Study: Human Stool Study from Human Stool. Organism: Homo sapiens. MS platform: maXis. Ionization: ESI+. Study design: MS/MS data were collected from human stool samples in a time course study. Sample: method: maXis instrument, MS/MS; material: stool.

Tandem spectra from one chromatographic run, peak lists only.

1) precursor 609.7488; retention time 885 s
m_z = [117.092,157.108,186.118,197.134,233.183,371.238,380.254,389.259,438.770,445.273,447.292,459.974,467.308,609.750]
abundance = [9,6,5,6,5,5,8,7,5,6,6,6,8,100]

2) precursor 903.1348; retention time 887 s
m_z = [117.093,157.097,158.125,159.131,175.130,186.125,244.161,291.223,535.370,563.350,610.062,620.926,621.407,903.134]
abundance = [13,11,13,11,17,15,11,11,10,10,10,11,11,100]

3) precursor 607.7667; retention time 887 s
m_z = [108.096,117.090,157.112,186.120,233.174,322.215,353.242,389.258,390.245,447.295,467.312,487.336,505.337,563.392]
abundance = [41,58,43,90,100,45,39,63,59,79,49,40,52,74]

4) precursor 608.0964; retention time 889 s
m_z = [157.111,186.118,233.176,342.752,350.725,409.271,429.282,439.314,447.288,467.791,505.322,524.334,546.795,606.029]
abundance = [51,49,66,45,51,92,75,50,100,49,51,47,46,51]

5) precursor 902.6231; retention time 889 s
m_z = [117.090,157.100,177.122,186.121,195.149,215.138,244.168,344.949,389.247,447.303,622.401,679.475,737.522,902.633]
abundance = [14,17,13,18,15,14,15,17,18,14,13,20,22,100]

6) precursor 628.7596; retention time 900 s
m_z = [116.976,129.067,176.145,197.114,233.199,313.216,351.224,409.275,415.176,447.294,466.295,583.400,609.418,625.325]
abundance = [88,85,92,78,88,100,97,81,94,97,85,86,99,85]

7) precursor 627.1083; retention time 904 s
m_z = [221.012,341.212,342.245,352.227,371.226,380.730,416.835,438.300,438.804,496.316,496.816,583.405,623.488,624.386]
abundance = [48,49,47,60,56,51,52,100,48,47,63,61,50,52]

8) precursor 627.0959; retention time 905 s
m_z = [108.083,117.088,226.943,313.199,331.191,389.246,409.250,467.288,496.314,496.824,563.374,583.910,621.413,624.364]
abundance = [55,66,72,55,63,63,74,78,65,88,82,55,100,65]

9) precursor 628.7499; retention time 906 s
m_z = [175.124,247.822,313.199,389.240,409.266,429.298,438.284,438.793,525.346,586.536,621.411,622.423,626.595,628.752]
abundance = [5,4,4,4,7,4,5,4,6,3,4,4,4,100]

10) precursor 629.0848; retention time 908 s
m_z = [371.227,379.240,380.241,389.234,409.262,429.279,447.289,467.306,467.809,496.326,525.353,563.358,624.538,629.082]
abundance = [7,7,6,9,6,11,6,7,7,6,6,9,6,100]

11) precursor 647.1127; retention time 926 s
m_z = [177.117,186.124,273.184,313.207,351.231,437.259,438.300,467.315,467.799,496.352,505.331,563.361,642.601,645.471]
abundance = [46,48,46,45,100,64,56,55,55,48,65,69,50,96]

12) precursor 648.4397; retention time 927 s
m_z = [136.027,175.126,186.123,331.219,380.240,438.276,438.821,447.291,452.888,553.371,563.388,632.368,643.513,648.440]
abundance = [6,6,7,9,9,7,6,9,6,7,10,6,7,100]

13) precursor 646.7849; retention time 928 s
m_z = [186.126,206.139,332.209,342.236,351.226,389.259,467.144,467.298,496.327,617.372,621.391,633.558,636.478,643.544]
abundance = [100,65,78,60,79,64,78,85,86,68,63,68,60,80]

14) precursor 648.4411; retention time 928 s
m_z = [175.134,322.210,380.252,389.251,409.319,467.316,496.318,496.848,524.833,554.370,611.003,621.427,643.609,648.443]
abundance = [5,6,4,5,5,8,5,7,6,4,4,4,4,100]

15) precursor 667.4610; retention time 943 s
m_z = [165.083,175.137,193.201,233.174,323.014,351.231,351.734,380.237,409.272,438.289,545.870,612.907,661.474,667.462]
abundance = [14,13,15,19,14,31,14,13,14,30,15,19,13,100]

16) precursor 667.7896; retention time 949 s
m_z = [215.150,313.197,379.783,400.265,408.747,409.262,429.781,438.803,447.289,458.792,467.318,525.822,648.434,667.787]
abundance = [9,8,8,15,8,8,8,8,19,9,11,15,8,100]

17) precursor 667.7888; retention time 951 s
m_z = [175.128,215.137,302.694,408.780,437.283,438.285,447.284,448.291,467.312,497.334,506.310,563.393,661.196,667.786]
abundance = [6,5,4,4,4,5,5,5,5,4,4,5,4,100]

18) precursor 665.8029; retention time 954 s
m_z = [157.101,233.184,380.238,427.969,429.280,438.795,447.300,467.283,467.795,496.322,505.331,563.365,595.866,621.412]
abundance = [83,54,76,55,62,55,81,64,61,100,64,69,58,75]

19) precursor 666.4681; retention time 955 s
m_z = [175.132,273.178,313.194,342.213,380.244,389.256,400.776,430.267,438.785,554.374,563.392,619.275,642.026,661.439]
abundance = [77,79,92,75,85,99,77,96,81,90,100,78,68,71]

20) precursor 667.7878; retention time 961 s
m_z = [117.089,157.100,186.121,244.157,313.189,380.248,389.254,409.266,447.286,467.303,467.805,505.340,621.415,667.786]
abundance = [2,3,3,2,2,3,2,4,4,2,3,2,2,100]

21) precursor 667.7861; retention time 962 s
m_z = [117.093,186.120,371.245,380.242,409.261,438.283,438.785,447.297,467.316,505.344,525.359,554.364,662.356,667.784]
abundance = [3,4,2,2,5,2,3,3,2,3,3,3,2,100]

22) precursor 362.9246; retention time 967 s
m_z = [90.977,135.005,158.900,158.964,158.990,169.055,175.136,185.139,190.152,226.951,227.026,233.180,278.276,323.199]
abundance = [10,9,11,100,8,10,8,7,8,44,9,9,8,9]

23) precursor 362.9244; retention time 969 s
m_z = [90.977,118.968,147.112,151.112,158.962,158.992,159.967,161.014,168.169,226.949,237.997,283.071,299.135,361.229]
abundance = [22,7,8,13,100,9,10,8,8,39,7,8,7,7]

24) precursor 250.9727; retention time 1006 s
m_z = [115.960,116.963,117.962,132.930,133.970,134.972,136.929,149.986,171.944,183.122,198.927,216.916,229.980,235.865]
abundance = [100,13,19,9,33,13,8,8,8,9,8,9,10,10]

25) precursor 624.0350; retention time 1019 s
m_z = [331.960,373.976,393.974,413.978,455.987,475.994,477.987,540.005,558.015,622.030,624.032]
abundance = [2,2,4,4,4,3,5,13,6,100,3]
